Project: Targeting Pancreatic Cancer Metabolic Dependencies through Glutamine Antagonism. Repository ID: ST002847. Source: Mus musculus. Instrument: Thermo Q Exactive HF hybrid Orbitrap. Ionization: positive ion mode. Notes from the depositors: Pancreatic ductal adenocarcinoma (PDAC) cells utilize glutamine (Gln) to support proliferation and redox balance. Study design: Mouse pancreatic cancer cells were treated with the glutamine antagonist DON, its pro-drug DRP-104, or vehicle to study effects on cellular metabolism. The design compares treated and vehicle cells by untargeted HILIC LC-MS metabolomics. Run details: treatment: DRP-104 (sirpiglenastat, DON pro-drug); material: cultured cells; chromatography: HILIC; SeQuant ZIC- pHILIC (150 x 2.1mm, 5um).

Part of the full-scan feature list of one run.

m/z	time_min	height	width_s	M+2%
222.0290	12.81	7.9e4	30	-
213.0480	12.81	6.1e4	12	-
228.0369	12.81	4.4e4	26	-
236.0731	12.83	7.0e4	13	-
78.0404	12.85	6.8e4	6	-
347.1662	12.85	6.1e4	13	-
227.0636	12.85	4.6e4	10	-
160.1808	12.85	3.8e4	20	-
330.0721	12.88	2.4e5	26	-
304.0995	12.88	1.3e5	13	-
121.9202	12.88	8.8e4	18	-
236.0723	12.88	8.6e4	23	-
279.6855	12.88	7.7e4	34	-
183.9837	12.88	7.1e4	15	-
138.0548	12.88	5.3e4	20	-
417.1416	12.88	3.8e4	21	-
568.1830	12.90	1.5e5	18	-
730.2349	12.90	1.4e5	16	-
128.9536	12.90	1.1e5	21	-
284.0319	12.90	7.1e4	28	-
262.1503	12.90	6.3e4	12	-
146.1652	12.90	4.4e4	22	-
262.1027	12.92	1.1e5	36	-
231.0263	12.92	9.0e4	13	-
121.9661	12.92	4.6e4	8	-
436.0729	12.92	4.4e4	17	-
487.6908	12.92	3.9e4	10	-
88.0762	12.96	1.7e5	71	-
104.0709	12.99	3.0e5	115	-
445.1632	12.99	8.6e4	18	-
330.9846	12.99	5.7e4	19	-
110.0715	13.01	2.1e5	33	-
72.0815	13.01	1.1e5	31	-
274.9896	13.01	9.5e4	17	-
184.0284	13.03	1.4e5	12	-
121.9427	13.03	5.7e4	7	-
152.0567	13.08	1.0e5	16	-
78.0401	13.08	6.0e4	7	-
293.0833	13.08	4.8e4	13	-
319.1603	13.10	8.3e4	12	-
213.0151	13.10	6.2e4	15	-
532.1855	13.10	5.6e4	17	-
364.0640	13.10	4.8e4	17	-
121.9201	13.12	6.4e4	13	-
241.0304	13.12	6.1e4	11	-
78.0400	13.12	4.8e4	11	-
519.1768	13.14	6.8e4	13	-
245.0376	13.14	6.2e4	12	-
78.0376	13.14	5.6e4	13	-
379.0364	13.16	1.4e5	11	-
184.0273	13.16	1.3e5	8	-
121.9163	13.16	9.2e4	9	-
172.1159	13.16	8.3e4	142	-
78.0152	13.16	6.5e4	11	-
568.1413	13.16	6.0e4	9	-
413.0494	13.16	5.2e4	9	-
78.0270	13.16	5.1e4	9	-
713.1021	13.16	4.7e4	7	-
132.1019	13.16	4.4e4	42	-
373.0283	13.19	1.5e5	9	-
261.0364	13.19	1.2e5	13	-
338.0752	13.19	1.2e5	13	-
691.1194	13.19	9.7e4	9	-
324.0582	13.19	7.0e4	13	-
248.0870	13.19	4.2e4	17	-
173.0205	13.19	3.8e4	9	-
283.0181	13.21	1.7e5	15	-
948.2113	13.21	9.2e4	46	-
221.0768	13.21	7.0e4	20	-
78.0390	13.21	6.1e4	11	-
171.1380	13.21	3.8e4	24	-
184.0280	13.23	1.3e5	14	-
758.5676	13.23	4.4e4	21	-
184.1179	13.25	1.5e5	16	-
179.0484	13.25	6.9e4	82	-
78.0165	13.25	5.5e4	22	-
487.6723	13.25	4.1e4	16	-
212.1502	13.27	1.5e5	17	-
121.9169	13.27	9.0e4	25	-
121.9405	13.27	6.2e4	24	-
293.0968	13.27	3.6e4	11	-
339.3441	13.32	9.6e4	143	-
233.0587	13.32	3.7e4	84	-
176.9614	13.34	2.2e5	84	-
184.1196	13.34	6.3e4	5	-
212.1523	13.37	8.5e4	5	-
358.8749	13.37	8.1e4	25	-
416.8591	13.39	1.7e5	19	-
212.0382	13.39	1.6e5	30	-
78.0146	13.39	4.7e4	6	-
103.9557	13.41	1.5e5	151	-
329.0757	13.41	4.6e4	15	-
438.8410	13.43	8.6e4	18	-
948.7126	13.43	7.9e4	33	-
228.1957	13.43	7.6e4	92	-
121.9145	13.45	6.0e4	5	-
396.8595	13.45	5.3e4	25	-
78.0139	13.45	4.9e4	5	-
256.9273	13.47	2.7e5	25	-
336.8931	13.47	2.4e5	21	-
251.0691	13.47	9.0e4	114	-
121.9366	13.47	5.5e4	10	-
78.0373	13.47	4.6e4	8	-
193.1336	13.49	4.9e4	23	-
171.1380	13.49	3.8e4	45	-
225.0155	13.51	6.2e4	13	-
213.1222	13.51	4.9e4	117	-
121.9392	13.51	4.8e4	10	-
360.1388	13.51	4.3e4	15	-
211.9845	13.51	3.8e4	14	-
198.0971	13.54	1.3e5	13	-
947.9616	13.54	7.2e4	21	-
78.0365	13.54	5.9e4	6	-
273.0363	13.54	5.7e4	18	-
777.8823	13.54	3.9e4	23	-
219.0050	13.56	2.1e5	13	-
268.1027	13.56	1.1e5	16	-
278.9092	13.56	9.6e4	28	-
316.8938	13.56	4.6e4	31	-
121.9159	13.58	7.6e4	14	-
237.0154	13.58	7.4e4	14	-
313.0286	13.58	5.5e4	11	-
97.0287	13.62	1.1e5	6	-
121.8935	13.62	6.3e4	17	-
121.9374	13.62	6.2e4	12	-
78.0259	13.62	4.6e4	18	-
487.6658	13.62	4.1e4	26	-
121.9131	13.66	6.6e4	7	-
205.0817	13.71	1.3e5	14	-
215.0936	13.73	1.5e5	76	-
121.9146	13.73	7.1e4	6	-
212.8279	13.73	4.9e4	14	-
748.6183	13.73	3.6e4	70	-
276.1546	13.73	3.6e4	28	-
194.1176	13.75	4.5e4	71	-
212.7675	13.75	4.2e4	93	-
274.9706	13.75	3.9e4	29	-
830.8596	13.75	3.6e4	13	-
589.0420	13.77	2.0e5	17	-
168.0688	13.77	1.4e5	76	-
78.0146	13.77	6.5e4	7	-
78.0373	13.77	6.0e4	9	-
121.9663	13.77	5.8e4	69	-
611.0241	13.77	5.1e4	17	-
212.1514	13.79	1.8e5	12	-
426.9899	13.79	1.5e5	20	-
809.0088	13.79	7.0e4	12	-
567.0596	13.79	5.9e4	15	-
502.9843	13.79	5.8e4	17	-
78.0146	13.79	5.5e4	31	-
948.9633	13.79	4.6e4	30	-
665.0372	13.79	4.3e4	14	-
313.1748	13.79	4.3e4	95	-
121.9138	13.81	7.8e4	7	-
204.0868	13.81	6.5e4	38	-
184.0287	13.81	6.4e4	9	-
212.1263	13.81	4.9e4	17	-
212.0379	13.83	1.5e5	4	-
400.2426	13.83	4.5e4	130	-
193.1336	13.86	4.7e4	48	-
487.6745	13.86	4.0e4	10	-
111.0919	13.86	3.7e4	28	-
239.1387	13.88	8.1e4	99	-
211.9828	13.88	5.2e4	40	-
703.5722	13.88	4.6e4	118	-
348.0690	13.88	4.5e4	27	-
132.1019	13.88	3.9e4	86	-
78.0261	13.90	4.0e4	15	-
212.0393	13.92	1.7e5	15	-
121.9379	13.92	6.5e4	11	-
121.8937	13.92	5.7e4	14	-
191.0661	13.94	1.3e5	14	-
78.0157	13.94	4.7e4	10	-
212.2073	13.94	4.6e4	52	-
121.9159	13.98	7.3e4	5	-
184.1192	13.98	6.0e4	40	-
386.0454	13.98	3.9e4	15	-
78.0150	14.00	5.6e4	8	-
412.0503	14.03	2.9e5	17	-
121.9191	14.03	5.4e4	6	-
78.0276	14.03	4.8e4	6	-
454.9900	14.03	4.1e4	23	-
438.9874	14.05	5.7e4	25	-
212.0396	14.07	1.7e5	6	-
377.0132	14.07	8.7e4	17	-
121.9385	14.07	5.9e4	18	-
184.0279	14.07	5.3e4	12	-
176.0375	14.09	1.1e5	13	-
78.0378	14.09	4.9e4	19	-
78.0264	14.09	4.4e4	13	-
258.6622	14.09	3.7e4	22	-
180.0445	14.11	7.1e4	15	-
121.9392	14.11	5.0e4	13	-
212.0377	14.13	1.0e5	9	-
121.8944	14.13	5.6e4	19	-
319.1128	14.13	4.3e4	11	-
211.3654	14.13	4.2e4	24	-
212.8283	14.13	3.9e4	24	-
207.0053	14.15	1.5e5	13	-
228.1957	14.15	6.9e4	44	-
109.0286	14.15	5.4e4	13	-
140.0106	14.15	5.2e4	17	-
225.0155	14.17	2.9e5	12	-
243.0260	14.17	1.6e5	13	-
261.0365	14.17	1.4e5	17	-
278.0631	14.20	4.9e4	13	-
744.0805	14.20	4.7e4	18	-
78.0385	14.20	4.6e4	23	-
372.5438	14.22	5.5e4	16	-
121.9401	14.22	5.1e4	13	-
121.9662	14.22	5.0e4	16	-
121.8952	14.22	4.8e4	12	-
78.0156	14.22	4.6e4	13	-
121.9182	14.24	6.3e4	16	-
431.1010	14.26	2.7e5	14	8
212.0406	14.26	8.9e4	8	-
121.9410	14.26	4.1e4	14	-
78.0392	14.26	4.0e4	7	-
212.1517	14.29	1.2e5	10	-
78.0164	14.29	4.2e4	8	-
449.0754	14.31	5.8e4	14	-
370.0725	14.33	5.7e4	14	-
374.0796	14.33	3.7e4	14	-
88.0762	14.35	1.2e5	41	-
147.9836	14.37	7.6e4	157	-
220.9251	14.43	6.5e4	25	-
164.9299	14.43	4.7e4	57	-
263.0866	14.43	4.2e4	12	-
121.9663	14.46	6.2e4	8	-
262.9066	14.46	5.3e4	35	-
380.8569	14.46	4.9e4	24	-
121.9393	14.46	4.5e4	5	-
142.9481	14.48	2.7e5	25	-
104.1258	14.52	7.8e4	10	-
104.0880	14.57	1.7e5	7	-
198.9431	14.57	6.2e4	34	-
121.9429	14.57	5.4e4	11	-
300.8908	14.59	6.1e4	29	-
104.1455	14.59	5.2e4	8	-
78.0285	14.59	4.9e4	8	-
340.0796	14.59	4.5e4	13	-
104.1264	14.61	2.1e5	8	-
104.0877	14.61	1.8e5	8	-
78.0396	14.61	6.8e4	7	-
228.1957	14.61	5.0e4	13	-
121.9210	14.66	9.9e4	5	-
262.9059	14.66	6.1e4	34	-
121.8982	14.66	5.5e4	17	-
996.9328	14.66	4.6e4	12	-
104.0684	14.68	1.1e5	6	-
121.9408	14.68	9.1e4	13	-
78.0409	14.68	6.2e4	5	-
997.1362	14.68	3.9e4	10	-
121.8964	14.70	1.2e5	13	-
78.0400	14.70	5.8e4	5	-
104.3580	14.70	4.4e4	15	-
78.0286	14.72	7.2e4	5	-
767.2562	14.72	5.2e4	13	-
164.9301	14.72	4.8e4	15	-
78.0508	14.72	4.7e4	4	-
134.0448	14.72	4.4e4	13	-
261.0361	14.72	4.1e4	17	-
121.9182	14.74	1.5e5	8	-
104.1455	14.74	1.4e5	10	-
104.0959	14.74	1.1e5	19	-
78.0162	14.74	1.1e5	8	-
103.8562	14.74	9.7e4	23	-
104.3588	14.74	8.9e4	19	-
104.1193	14.74	8.4e4	19	-
313.0631	14.74	8.2e4	13	-
104.0945	14.74	7.5e4	19	-
104.1233	14.76	7.8e4	18	-
487.6786	14.76	7.7e4	8	-
291.0812	14.76	4.9e4	17	-
88.0762	14.79	1.8e5	31	-
104.1462	14.79	1.7e5	14	-
103.8770	14.79	1.0e5	22	-
78.0388	14.79	1.0e5	6	-
104.3383	14.79	9.2e4	17	-
121.9374	14.79	7.3e4	15	-
78.0262	14.79	6.5e4	11	-
121.9619	14.79	4.9e4	18	-
906.8495	14.79	4.2e4	35	-
121.9160	14.81	1.7e5	9	-
121.8934	14.81	1.0e5	4	-
78.0261	14.81	9.3e4	9	-
831.1960	14.81	7.9e4	9	-
103.8573	14.81	7.5e4	19	-
831.1121	14.81	7.4e4	26	-
235.0797	14.81	6.7e4	47	-
617.9467	14.81	6.5e4	23	-
657.1206	14.81	5.9e4	18	-
508.0013	14.81	5.0e4	68	-
130.0498	14.81	4.6e4	22	-
307.5839	14.83	2.4e5	14	-
212.1507	14.83	1.4e5	15	-
78.0146	14.83	1.2e5	8	-
831.0281	14.83	1.1e5	10	-
104.4321	14.83	6.8e4	19	-
78.0479	14.83	5.4e4	14	-
617.8211	14.83	3.9e4	14	-
121.9386	14.85	1.3e5	21	-
78.0261	14.85	9.8e4	19	-
487.6683	14.85	8.7e4	17	-
519.1772	14.85	6.2e4	19	-
706.2248	14.85	5.8e4	10	-
236.0723	14.85	5.5e4	21	-
109.0763	14.85	4.7e4	13	-
121.8722	14.85	4.2e4	27	-
104.0690	14.87	1.8e5	15	-
78.0146	14.87	1.3e5	6	-
906.5778	14.87	8.9e4	27	-
906.3913	14.87	7.8e4	14	-
103.7838	14.87	7.5e4	18	-
830.7771	14.87	7.0e4	10	-
104.0317	14.87	6.8e4	6	-
906.4858	14.87	6.2e4	34	-
78.0490	14.87	6.0e4	22	-
78.0032	14.87	5.8e4	14	-
104.1841	14.87	4.7e4	14	-
104.0933	14.87	4.6e4	18	-
830.8633	14.87	4.3e4	26	-
906.7607	14.87	4.3e4	24	-
165.0881	14.89	1.3e5	6	-
78.0371	14.89	1.2e5	11	-
767.1815	14.89	5.3e4	23	-
423.1812	14.89	5.1e4	21	-
618.0713	14.89	4.8e4	31	-
104.0892	14.91	1.9e5	5	-
121.8937	14.91	1.2e5	17	-
104.1181	14.91	1.1e5	26	-
104.3593	14.91	7.6e4	18	-
206.6532	14.91	5.3e4	12	-
618.3228	14.91	4.5e4	16	-
78.0357	14.91	4.0e4	11	-
250.0503	14.93	1.5e5	33	-
121.9167	14.93	1.1e5	5	-
78.0263	14.93	1.0e5	13	-
906.6672	14.93	7.8e4	14	-
100.1124	14.93	6.0e4	56	-
109.0763	14.93	5.3e4	161	-
488.1893	14.93	5.0e4	10	-
484.1151	14.93	4.9e4	11	-
78.0036	14.93	4.1e4	18	-
259.0917	14.95	1.6e5	10	-
104.0966	14.95	1.1e5	13	-
104.1463	14.95	1.0e5	5	-
78.0377	14.95	9.8e4	22	-
212.1514	14.95	9.4e4	12	-
557.1388	14.95	6.7e4	12	-
121.9271	14.95	3.8e4	31	-
278.5717	14.98	2.3e5	13	-
206.1518	14.98	1.7e5	22	-
104.0688	14.98	1.2e5	10	-
78.0144	14.98	1.0e5	13	-
831.2783	14.98	7.6e4	20	-
78.0315	14.98	3.9e4	18	-
96.0448	14.98	3.6e4	27	-
906.3041	15.00	4.9e4	23	-
106.0865	15.00	4.1e4	101	-
556.1357	15.02	2.7e5	16	-
578.1181	15.02	4.0e4	14	-
830.9441	15.04	6.0e4	25	-
84.0450	15.04	5.1e4	25	-
130.0499	15.04	3.7e4	73	-
88.0762	15.06	1.5e5	17	-
104.0709	15.06	6.9e4	23	-
205.1543	15.09	1.1e5	23	-
78.0152	15.09	6.4e4	7	-
78.0383	15.09	6.4e4	8	-
122.0713	15.09	3.7e4	40	-
104.1270	15.11	2.2e5	8	-
104.0888	15.11	1.3e5	8	-
121.9171	15.11	8.8e4	8	-
78.0273	15.11	4.8e4	11	-
102.1281	15.11	4.5e4	61	-
830.7773	15.11	4.1e4	11	-
271.0528	15.13	1.5e5	12	-
205.1547	15.13	1.2e5	16	-
831.0278	15.13	1.0e5	8	-
285.0685	15.13	6.3e4	17	-
330.0717	15.13	6.2e4	25	-
831.4484	15.13	5.5e4	9	-
767.3343	15.13	5.0e4	19	-
131.1179	15.13	4.2e4	24	-
260.1963	15.15	7.0e4	17	-
78.0160	15.15	5.6e4	39	-
487.6801	15.15	3.7e4	21	-
121.9181	15.17	7.4e4	6	-
220.9252	15.17	6.5e4	29	-
121.9403	15.17	5.5e4	20	-
78.0386	15.17	5.2e4	20	-
163.1330	15.19	3.9e4	10	-
265.1110	15.22	8.2e4	47	-
78.0165	15.22	4.9e4	7	-
121.9193	15.26	5.4e4	12	-
212.0390	15.31	1.3e5	35	-
121.9170	15.31	6.3e4	8	-
139.1229	15.36	6.1e4	66	-
75.1005	15.38	6.4e4	28	-
